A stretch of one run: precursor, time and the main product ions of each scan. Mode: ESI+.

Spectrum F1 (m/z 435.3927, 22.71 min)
418.977 -> 0.03
418.339 -> 0.77
417.330 -> 0.06
401.323 -> 0.01
400.361 -> 0.04
379.252 -> 0.02
322.883 -> 0.03
320.974 -> 0.01
282.252 -> 0.01
171.056 -> 1.00
154.054 -> 0.43
109.107 -> 0.02

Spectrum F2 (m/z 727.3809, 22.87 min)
669.328 -> 1.00
625.946 -> 0.05
613.268 -> 0.86
557.201 -> 0.12
506.336 -> 0.05
435.042 -> 0.05
384.824 -> 0.05
369.182 -> 0.35
267.333 -> 0.05
266.817 -> 0.05
259.877 -> 0.06
187.173 -> 0.05
184.073 -> 0.17
116.076 -> 0.04
100.130 -> 0.05
99.968 -> 0.04

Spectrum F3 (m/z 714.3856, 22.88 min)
669.330 -> 1.00
613.267 -> 1.00
557.205 -> 0.31
501.142 -> 0.01
383.198 -> 0.01
369.181 -> 0.55
353.187 -> 0.01
339.171 -> 0.02
313.119 -> 0.11
283.262 -> 0.01
283.108 -> 0.05
245.093 -> 0.02
181.025 -> 0.04

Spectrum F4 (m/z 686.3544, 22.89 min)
579.441 -> 0.05
571.400 -> 0.07
546.354 -> 0.10
545.379 -> 0.19
487.278 -> 0.44
462.784 -> 0.06
369.180 -> 0.05
361.024 -> 0.15
360.024 -> 0.10
359.030 -> 0.10
357.062 -> 0.06
355.069 -> 0.10
343.014 -> 0.08
341.305 -> 0.12
227.198 -> 0.16
221.083 -> 0.10
205.085 -> 0.09
199.168 -> 0.08
184.073 -> 1.00
149.044 -> 0.13
133.085 -> 0.08
104.107 -> 0.37

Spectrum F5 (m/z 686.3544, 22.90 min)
686.359 -> 1.00
677.906 -> 0.12
669.853 -> 0.10
668.229 -> 0.11
667.510 -> 0.04
644.715 -> 0.07
643.769 -> 0.07
641.683 -> 0.04
626.546 -> 0.04
625.088 -> 0.03
588.538 -> 0.18
582.126 -> 0.04
560.140 -> 0.04
545.400 -> 0.08
544.478 -> 0.03
483.364 -> 0.08
402.125 -> 0.07
390.206 -> 0.04
342.210 -> 0.03
341.344 -> 0.03
202.910 -> 0.05
184.063 -> 0.10

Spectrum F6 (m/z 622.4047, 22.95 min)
605.565 -> 0.16
604.609 -> 0.13
594.424 -> 0.13
579.292 -> 0.58
566.242 -> 0.13
565.386 -> 0.13
547.445 -> 0.32
477.403 -> 0.14
443.343 -> 0.26
354.213 -> 0.23
339.980 -> 1.00
326.178 -> 0.14
323.225 -> 0.22
283.286 -> 0.11
265.152 -> 0.08
247.241 -> 0.20
214.144 -> 0.24
184.058 -> 0.56
149.084 -> 0.33

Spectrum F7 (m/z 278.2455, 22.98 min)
261.277 -> 1.00
260.191 -> 0.32
243.107 -> 0.46
221.986 -> 0.17
212.256 -> 0.09
207.854 -> 0.20
198.141 -> 0.15
194.054 -> 0.18
179.164 -> 0.05
177.141 -> 0.13
152.170 -> 0.19

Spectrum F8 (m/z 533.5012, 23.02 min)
432.237 -> 0.29
392.324 -> 0.06
376.174 -> 1.00
375.171 -> 0.46
326.364 -> 0.04
320.112 -> 0.10
319.109 -> 0.07
278.145 -> 0.04
221.987 -> 0.04
136.979 -> 0.04

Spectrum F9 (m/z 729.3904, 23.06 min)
720.358 -> 0.48
712.553 -> 0.94
711.671 -> 1.00
692.538 -> 0.53
687.405 -> 0.66
671.357 -> 0.87
670.446 -> 0.43
669.487 -> 0.69
648.497 -> 0.45
644.448 -> 0.39
642.565 -> 0.42
627.650 -> 0.33
602.812 -> 0.47
548.161 -> 0.44
546.434 -> 0.37
544.653 -> 0.41
509.746 -> 0.61
507.460 -> 0.62
432.129 -> 0.64
389.912 -> 0.37
389.159 -> 0.78
291.258 -> 0.38

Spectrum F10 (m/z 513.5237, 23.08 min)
258.912 -> 0.02
258.203 -> 0.58
257.202 -> 1.00
256.221 -> 0.51

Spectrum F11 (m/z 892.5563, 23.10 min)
843.074 -> 0.04
709.460 -> 0.13
637.296 -> 0.42
636.291 -> 0.24
635.290 -> 0.05
617.538 -> 0.04
581.241 -> 1.00
580.217 -> 0.06
525.178 -> 0.53
469.116 -> 0.12
435.820 -> 0.04
393.084 -> 0.35
362.165 -> 0.04
337.023 -> 0.25
283.990 -> 0.03
258.269 -> 0.09
257.266 -> 0.31
256.263 -> 0.76
240.744 -> 0.04
184.073 -> 0.62
150.884 -> 0.04
125.000 -> 0.06

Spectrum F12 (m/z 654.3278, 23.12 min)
636.751 -> 0.84
635.773 -> 1.00
633.141 -> 0.75
609.353 -> 0.22
599.269 -> 0.27
574.578 -> 0.21
572.765 -> 0.59
556.542 -> 0.24
549.976 -> 0.21
465.547 -> 0.36
432.260 -> 0.36
412.335 -> 0.32
395.282 -> 0.30
388.289 -> 0.37
371.054 -> 0.32
356.296 -> 0.32
351.203 -> 0.50
345.358 -> 0.35
342.283 -> 0.17
297.968 -> 0.30
297.200 -> 0.14
234.142 -> 0.37

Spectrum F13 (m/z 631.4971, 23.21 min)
631.500 -> 1.00
613.490 -> 0.01
491.380 -> 0.02
487.385 -> 0.04
487.278 -> 0.04
460.375 -> 0.01
389.276 -> 0.18
352.245 -> 0.02
350.229 -> 0.06
336.251 -> 0.02
334.234 -> 0.11
320.256 -> 0.02
318.240 -> 0.08
278.172 -> 0.05
264.157 -> 0.10
250.141 -> 0.08
234.146 -> 0.01
220.130 -> 0.15
208.130 -> 0.07
206.115 -> 0.10
194.114 -> 0.06
104.107 -> 0.03

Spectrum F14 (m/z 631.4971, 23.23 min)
614.430 -> 0.13
613.463 -> 0.15
595.592 -> 0.07
589.418 -> 0.30
574.757 -> 0.09
568.471 -> 0.16
491.319 -> 0.09
461.360 -> 0.10
460.340 -> 0.10
447.336 -> 0.18
389.279 -> 1.00
376.240 -> 0.12
351.355 -> 0.13
350.273 -> 0.09
335.229 -> 0.17
334.254 -> 0.76
320.246 -> 0.31
319.176 -> 0.12
318.221 -> 0.61
317.252 -> 0.15
264.113 -> 0.09
220.147 -> 0.15

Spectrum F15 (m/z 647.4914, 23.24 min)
634.259 -> 0.06
630.749 -> 0.20
629.646 -> 0.06
616.478 -> 0.06
605.419 -> 0.10
561.339 -> 0.12
544.715 -> 0.06
539.563 -> 0.05
507.439 -> 0.51
485.203 -> 0.05
464.311 -> 0.09
430.338 -> 0.06
392.246 -> 0.05
391.261 -> 0.06
363.308 -> 0.06
350.145 -> 0.13
336.191 -> 0.06
320.286 -> 0.22
318.320 -> 0.07
307.199 -> 0.07
223.088 -> 0.15
184.026 -> 1.00

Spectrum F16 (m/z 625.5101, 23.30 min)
608.414 -> 0.72
583.184 -> 0.20
565.698 -> 0.12
527.272 -> 0.18
485.487 -> 0.22
484.321 -> 0.12
474.407 -> 0.09
469.428 -> 0.17
467.510 -> 0.23
419.288 -> 1.00
388.290 -> 0.14
369.173 -> 0.42
360.064 -> 0.18
357.223 -> 0.09
314.197 -> 0.15
313.257 -> 0.25
309.121 -> 0.09
267.181 -> 0.09
237.023 -> 0.13
227.142 -> 0.13
213.150 -> 0.25
184.148 -> 0.18

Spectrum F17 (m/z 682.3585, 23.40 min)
679.259 -> 0.22
667.064 -> 0.21
664.578 -> 0.73
663.573 -> 0.30
642.213 -> 0.21
637.335 -> 0.42
623.510 -> 1.00
597.514 -> 0.29
591.500 -> 0.23
584.124 -> 0.46
540.389 -> 0.19
533.462 -> 0.22
525.911 -> 0.35
521.290 -> 0.23
493.452 -> 0.27
442.258 -> 0.23
431.385 -> 0.22
416.178 -> 0.33
404.684 -> 0.25
342.065 -> 0.21
339.410 -> 0.21
327.279 -> 0.34

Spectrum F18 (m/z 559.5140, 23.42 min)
551.066 -> 0.22
550.421 -> 0.51
542.499 -> 0.24
541.450 -> 1.00
523.349 -> 0.06
516.311 -> 0.04
514.303 -> 0.12
501.281 -> 0.14
499.201 -> 0.19
498.341 -> 0.04
496.495 -> 0.04
487.933 -> 0.07
485.266 -> 0.04
471.363 -> 0.04
461.360 -> 0.26
441.318 -> 0.06
419.062 -> 0.05
418.285 -> 0.30
412.410 -> 0.05
359.111 -> 0.06
300.287 -> 0.04
280.158 -> 0.08

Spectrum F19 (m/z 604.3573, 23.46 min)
587.494 -> 0.02
586.518 -> 0.03
585.426 -> 0.03
548.502 -> 0.01
481.685 -> 0.01
464.174 -> 0.03
463.335 -> 1.00
265.287 -> 0.05
146.080 -> 0.02
135.064 -> 0.01

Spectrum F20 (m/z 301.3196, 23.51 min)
283.172 -> 1.00
281.080 -> 0.23
273.291 -> 0.21
257.266 -> 0.20
255.125 -> 0.39
253.040 -> 0.21
250.310 -> 0.12
245.036 -> 0.08
241.218 -> 0.24
240.112 -> 0.19
227.115 -> 0.16
226.088 -> 0.11
223.096 -> 0.17
219.062 -> 0.08
175.178 -> 0.17
159.030 -> 0.10
157.063 -> 0.04
136.897 -> 0.07
119.036 -> 0.11

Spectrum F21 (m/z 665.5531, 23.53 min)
648.549 -> 0.04
527.305 -> 0.05
526.277 -> 0.04
524.396 -> 0.07
487.250 -> 0.04
461.258 -> 0.05
328.246 -> 0.07
304.359 -> 0.04
294.242 -> 0.32
293.216 -> 0.05
280.261 -> 0.07
277.215 -> 0.24
227.199 -> 0.05
194.114 -> 0.17
185.076 -> 0.17
184.133 -> 0.06
184.073 -> 1.00
170.115 -> 0.06
145.100 -> 0.04
133.102 -> 0.04
128.144 -> 0.05
109.101 -> 0.04

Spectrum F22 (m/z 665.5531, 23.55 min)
647.510 -> 0.89
635.389 -> 1.00
609.289 -> 0.67
607.485 -> 0.89
606.811 -> 0.45
605.574 -> 0.29
567.096 -> 0.15
545.244 -> 0.20
527.458 -> 0.23
525.382 -> 0.16
520.386 -> 0.31
519.602 -> 0.21
480.447 -> 0.20
477.224 -> 0.50
385.042 -> 0.38
383.670 -> 0.19
325.218 -> 0.25
312.011 -> 0.21
308.857 -> 0.21
282.237 -> 0.18
207.100 -> 0.17
181.004 -> 0.16

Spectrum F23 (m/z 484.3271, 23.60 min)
466.236 -> 0.02
421.305 -> 0.03
405.845 -> 0.02
397.106 -> 0.02
343.310 -> 1.00
342.307 -> 0.21
341.304 -> 0.31
336.885 -> 0.02
312.317 -> 0.03
310.311 -> 0.03
307.765 -> 0.02
239.275 -> 0.02
230.117 -> 0.02
215.887 -> 0.02
184.073 -> 0.04
90.969 -> 0.02

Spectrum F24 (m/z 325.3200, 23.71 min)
308.227 -> 0.16
307.117 -> 1.00
293.169 -> 0.07
290.083 -> 0.08
289.220 -> 0.26
283.162 -> 0.08
280.280 -> 0.16
279.188 -> 0.13
269.246 -> 0.09
266.325 -> 0.07
265.268 -> 0.09
257.165 -> 0.49
253.131 -> 0.16
243.160 -> 0.28
229.150 -> 0.08
211.167 -> 0.12
193.194 -> 0.08
187.067 -> 0.08
153.114 -> 0.07
149.120 -> 0.06
137.071 -> 0.07
123.121 -> 0.12

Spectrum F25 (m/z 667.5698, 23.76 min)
664.344 -> 0.34
649.396 -> 1.00
647.530 -> 0.24
639.490 -> 0.17
624.854 -> 0.30
609.053 -> 0.28
607.236 -> 0.82
601.312 -> 0.28
572.311 -> 0.29
569.353 -> 0.38
551.240 -> 0.40
538.342 -> 0.17
527.603 -> 0.19
526.438 -> 0.30
430.116 -> 0.27
402.182 -> 0.22
370.330 -> 0.16
353.401 -> 0.20
346.238 -> 0.36
341.377 -> 0.27
296.222 -> 0.31
184.015 -> 0.22

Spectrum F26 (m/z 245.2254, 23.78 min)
227.128 -> 0.12
217.146 -> 0.19
203.168 -> 0.22
199.145 -> 0.12
189.136 -> 0.27
187.111 -> 0.06
177.159 -> 0.06
175.111 -> 0.66
163.171 -> 0.28
161.072 -> 1.00
151.110 -> 0.14
149.138 -> 0.45
147.035 -> 0.34
137.132 -> 0.08
135.094 -> 0.37
133.059 -> 0.20
121.151 -> 0.16
119.082 -> 0.13
109.067 -> 0.11
107.148 -> 0.10
93.063 -> 0.04
81.089 -> 0.04

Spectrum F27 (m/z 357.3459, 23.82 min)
341.142 -> 0.32
340.320 -> 0.19
339.349 -> 1.00
311.969 -> 0.81
304.360 -> 0.24
269.102 -> 0.50
268.119 -> 0.22
267.185 -> 0.28
225.154 -> 0.13
207.224 -> 0.21
123.008 -> 0.16

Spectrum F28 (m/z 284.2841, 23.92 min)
267.248 -> 1.00
266.211 -> 0.12
249.234 -> 0.61
248.302 -> 0.07
247.211 -> 0.07
228.085 -> 0.03
227.239 -> 0.02
214.252 -> 0.01
213.183 -> 0.03
200.224 -> 0.01
192.249 -> 0.04
185.167 -> 0.03
169.153 -> 0.02
165.079 -> 0.02
163.176 -> 0.02
157.118 -> 0.03
152.198 -> 0.02
151.063 -> 0.02
139.071 -> 0.02
137.130 -> 0.02
129.116 -> 0.03
96.134 -> 0.01

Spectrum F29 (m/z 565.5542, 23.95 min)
548.397 -> 0.02
425.391 -> 0.05
284.236 -> 0.54
283.210 -> 1.00
282.243 -> 0.44
266.246 -> 0.03
265.219 -> 0.01
249.232 -> 0.01
248.307 -> 0.01
247.236 -> 0.02

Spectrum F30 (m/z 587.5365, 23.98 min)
570.389 -> 1.00
569.394 -> 0.87
568.282 -> 0.12
558.449 -> 0.11
545.158 -> 0.58
543.367 -> 0.12
527.421 -> 0.21
489.273 -> 0.64
447.379 -> 0.47
441.432 -> 0.11
423.429 -> 0.13
401.438 -> 0.13
396.329 -> 0.21
395.294 -> 0.11
349.227 -> 0.10
342.253 -> 0.35
341.263 -> 0.71
332.370 -> 0.12
319.245 -> 0.09
313.277 -> 0.13
308.305 -> 0.12
297.132 -> 0.09

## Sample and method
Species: Mus musculus
Instrument: LTQ Orbitrap Velos
Time: 4 days
Method: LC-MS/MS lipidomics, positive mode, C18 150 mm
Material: brain cortex
Treatment: wild-type West Nile virus
Strain: C57BL/6J
Extract: MPLEx chloroform/methanol, lipid phase
Title: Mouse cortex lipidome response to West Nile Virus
